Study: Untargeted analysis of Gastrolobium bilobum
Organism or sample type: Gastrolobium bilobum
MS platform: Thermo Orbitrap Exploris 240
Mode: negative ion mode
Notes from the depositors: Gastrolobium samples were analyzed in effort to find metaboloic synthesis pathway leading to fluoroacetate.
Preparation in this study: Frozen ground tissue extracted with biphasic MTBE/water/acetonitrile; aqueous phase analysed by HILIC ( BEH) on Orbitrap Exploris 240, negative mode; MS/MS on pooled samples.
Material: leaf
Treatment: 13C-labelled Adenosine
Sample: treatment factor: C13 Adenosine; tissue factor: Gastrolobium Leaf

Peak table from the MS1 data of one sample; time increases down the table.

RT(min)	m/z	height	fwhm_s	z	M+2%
0.26	271.1552	1.2e5	2	-	-
0.26	289.1656	1.2e5	1	-	-
0.26	353.1607	1.1e5	1	-	-
0.26	199.0612	7.8e4	2	-	-
0.26	163.0402	7.0e4	1	-	-
0.26	267.1238	6.9e4	1	-	-
0.26	207.1390	6.6e4	1	-	-
0.26	287.0225	4.9e5	1	-	-
0.26	245.0965	3.7e5	1	-	-
0.26	288.1090	2.7e5	1	-	-
0.26	143.1077	2.6e5	1	-	-
0.26	270.0201	2.3e5	1	-	-
0.26	276.9934	2.2e5	1	-	-
0.26	223.0743	2.1e5	1	-	-
0.26	275.1501	2.1e5	1	-	-
0.26	125.0972	2.0e5	1	-	-
0.26	339.1451	1.8e5	1	-	-
0.26	241.1445	1.7e5	1	-	-
0.26	357.1920	1.6e5	1	-	-
0.26	288.0493	1.6e5	1	-	-
0.26	334.0780	1.6e5	1	-	-
0.26	328.0257	1.5e5	1	-	-
0.26	308.0920	1.5e5	1	-	-
0.26	271.0589	1.2e5	1	-	-
0.26	361.1143	1.1e5	1	-	-
0.26	273.1343	1.1e5	1	-	-
0.26	271.0821	9.4e4	1	-	-
0.26	299.1135	7.7e4	1	-	-
0.26	259.1187	6.7e4	1	-	-
0.26	357.9831	5.6e4	1	-	-
0.26	313.1296	5.6e4	1	-	-
0.26	429.1218	5.7e5	1	-	-
0.26	325.1295	4.0e5	1	1	-
0.26	272.0753	3.8e5	1	-	-
0.26	179.0350	3.4e5	1	-	-
0.26	257.1396	2.9e5	1	-	-
0.26	358.0780	2.7e5	1	-	-
0.26	243.1238	2.6e5	1	-	-
0.26	277.1844	2.1e5	1	-	-
0.26	304.0126	1.9e5	1	-	-
0.26	291.2002	1.7e5	1	-	-
0.26	165.0191	1.7e5	1	-	-
0.26	237.9938	1.6e5	1	-	-
0.26	351.0872	1.3e5	1	-	-
0.26	413.2178	1.2e5	1	-	-
0.26	213.0769	8.9e4	2	-	-
0.26	297.0982	8.8e4	1	-	-
0.26	283.1551	8.6e4	1	-	-
0.26	327.1450	8.4e4	1	-	-
0.26	362.8754	7.9e4	5	-	-
0.26	278.9908	6.2e4	1	-	-
0.26	315.2177	5.9e4	1	-	-
0.26	229.0716	4.8e4	1	-	-
0.26	443.2329	5.6e5	1	-	-
0.26	438.1771	5.4e5	1	1	-
0.26	235.9967	4.9e5	1	-	-
0.26	282.0468	4.2e5	1	-	-
0.26	117.0193	2.4e5	1	-	-
0.26	213.1134	2.1e5	1	-	-
0.26	199.0976	1.7e5	1	-	-
0.26	221.0820	1.5e5	1	-	-
0.26	200.1292	1.5e5	1	-	-
0.26	261.1344	1.3e5	1	-	-
0.26	155.0351	1.0e5	1	-	-
0.26	257.1031	6.5e4	1	-	-
0.26	271.1189	6.4e4	1	-	-
0.27	314.0129	5.3e5	1	-	-
0.27	211.1339	4.4e5	1	-	-
0.27	291.1054	3.8e5	1	-	-
0.27	369.1212	3.2e5	1	-	-
0.27	303.0874	1.7e5	1	-	-
0.27	229.1081	1.7e5	1	-	-
0.27	293.1023	1.5e5	1	-	-
0.27	197.0819	1.4e5	1	-	-
0.27	196.0615	1.4e5	1	-	-
0.27	321.1668	1.3e5	1	-	-
0.27	364.0101	9.6e4	1	-	-
0.27	273.0067	9.3e4	0	-	-
0.27	168.9894	8.6e4	3	-	-
0.27	333.0440	8.5e4	1	-	-
0.27	99.0088	8.1e4	1	-	-
0.27	323.1158	8.0e4	1	-	-
0.27	338.1568	3.6e5	1	-	-
0.27	382.1293	3.5e5	1	-	-
0.27	269.1311	2.7e5	1	-	-
0.27	366.8573	7.8e4	2	-	-
0.27	145.0870	9.9e4	1	-	-
0.27	345.9822	7.3e4	1	-	-
0.27	236.0046	5.6e5	1	-	-
0.27	340.1185	5.1e5	1	1	-
0.27	279.0107	4.2e5	1	-	-
0.27	319.0284	3.2e5	1	-	-
0.27	239.9037	2.8e5	1	-	-
0.27	278.0680	2.4e5	1	-	-
0.27	168.8870	2.4e5	1	-	-
0.27	241.0121	2.3e5	1	-	-
0.27	305.0127	2.0e5	1	-	-
0.27	261.0779	1.6e5	1	-	-
0.27	195.9060	1.5e5	1	-	-
0.27	157.8720	1.2e5	1	-	-
0.27	336.8589	1.0e5	2	-	-
0.27	435.1878	7.8e4	1	-	-
0.27	142.9986	7.3e4	1	-	-
0.27	356.0107	6.9e4	1	-	-
0.27	387.1881	6.5e4	0	-	-
0.27	138.8601	6.2e4	1	-	-
0.27	178.8152	5.8e4	1	-	-
0.28	136.8630	3.9e5	1	-	-
0.28	224.9088	3.1e5	1	-	-
0.28	197.8898	2.7e5	2	-	-
0.28	245.8948	2.6e5	1	-	-
0.28	240.9021	2.1e5	1	-	-
0.28	155.8742	1.7e5	1	-	-
0.28	339.0206	1.7e5	1	-	-
0.28	188.8947	1.3e5	1	-	-
0.28	189.9315	1.3e5	2	-	-
0.28	159.8869	1.1e5	1	-	-
0.28	161.8844	8.3e4	1	-	-
0.28	170.8842	8.1e4	1	-	-
0.28	256.0862	7.8e4	1	-	-
0.28	199.0069	7.6e4	1	-	-
0.28	224.8034	6.9e4	1	-	-
0.28	122.8945	6.5e4	1	-	-
0.28	341.8357	5.2e4	2	-	-
0.28	161.8758	5.0e4	1	-	-
0.28	145.9417	4.7e4	2	-	-
0.28	212.8847	4.4e5	1	-	-
0.28	185.8657	3.6e5	2	-	-
0.28	141.8681	2.2e5	2	-	-
0.28	213.9166	9.8e4	1	-	-
0.28	159.8787	9.6e4	1	-	-
0.28	386.8412	8.1e4	2	-	-
0.28	349.8671	7.9e4	7	-	-
0.28	292.8962	6.2e4	1	-	-
0.28	143.8651	1.6e5	2	-	-
0.28	213.8835	1.5e5	1	-	-
0.28	326.0729	1.4e5	1	-	-
0.28	188.9332	1.2e5	6	-	-
0.28	265.8773	8.8e4	1	-	-
0.28	559.3125	6.7e4	1	-	-
0.28	144.9433	5.5e4	2	-	-
0.28	576.3025	5.1e4	1	-	-
0.28	226.9092	5.1e4	2	-	-
0.28	164.8361	3.4e5	2	-	-
0.28	339.8384	1.3e5	2	-	-
0.28	102.9488	1.1e5	3	-	-
0.28	210.8673	9.1e4	1	-	-
0.28	158.8467	8.6e4	2	-	-
0.28	84.9512	7.8e4	1	-	-
0.28	340.8371	5.4e4	2	-	-
0.28	346.1143	4.9e4	1	-	-
0.29	82.9541	2.3e5	1	-	-
0.29	180.8996	1.3e5	8	-	-
0.29	167.9318	1.1e5	1	-	-
0.29	146.9234	6.8e4	2	-	-
0.29	186.8641	6.2e4	3	-	-
0.29	182.8967	5.4e4	6	-	-
0.29	267.1197	8.9e4	1	-	-
0.29	170.8708	7.5e4	2	-	-
0.29	194.9243	5.1e4	4	-	-
0.29	100.9335	5.0e5	1	-	-
0.29	124.9840	2.0e5	2	-	-
0.29	258.9159	1.7e5	7	-	-
0.29	165.0226	7.6e4	4	-	-
0.30	329.1243	6.7e4	1	-	-
0.30	326.9034	5.5e4	2	-	-
0.30	232.9313	5.3e5	7	-	-
0.30	229.9372	2.7e5	7	-	-
0.30	71.0138	1.6e5	1	-	-
0.30	199.9814	1.3e5	1	-	-
0.30	237.0768	6.4e4	1	-	-
0.30	315.8335	5.0e4	2	-	-
0.30	99.9258	6.5e4	4	-	-
0.30	394.0560	9.7e4	1	-	-
0.30	273.8913	7.0e4	3	-	-
0.30	215.8767	5.9e4	2	-	-
0.30	249.9422	5.6e4	6	-	-
0.30	285.9086	5.2e4	7	-	-
0.31	163.8974	6.3e4	2	-	-
0.31	223.9086	5.2e4	4	-	-
0.31	177.9031	7.8e4	5	-	-
0.31	355.1583	4.9e4	2	-	-
0.31	277.0670	4.8e4	2	-	-
0.31	116.9285	2.6e5	11	-	-
0.31	129.9364	1.6e5	6	-	-
0.31	142.9290	9.6e4	3	-	-
0.31	171.9469	8.0e4	5	-	-
0.31	255.9268	5.8e4	3	-	-
0.31	101.9338	1.8e5	3	-	-
0.31	194.9059	1.6e5	4	-	-
0.31	287.0227	1.2e5	2	-	-
0.31	115.9207	8.9e4	4	-	-
0.31	335.8911	5.8e4	5	-	-
0.31	317.8304	4.6e4	4	-	-
0.32	145.9236	2.1e5	3	1	12
0.32	134.8947	2.0e5	3	-	-
0.32	213.8794	1.4e5	4	-	-
0.32	136.8917	8.0e4	2	-	-
0.32	343.2127	1.6e5	2	1	-
0.32	299.9191	1.2e5	7	-	-
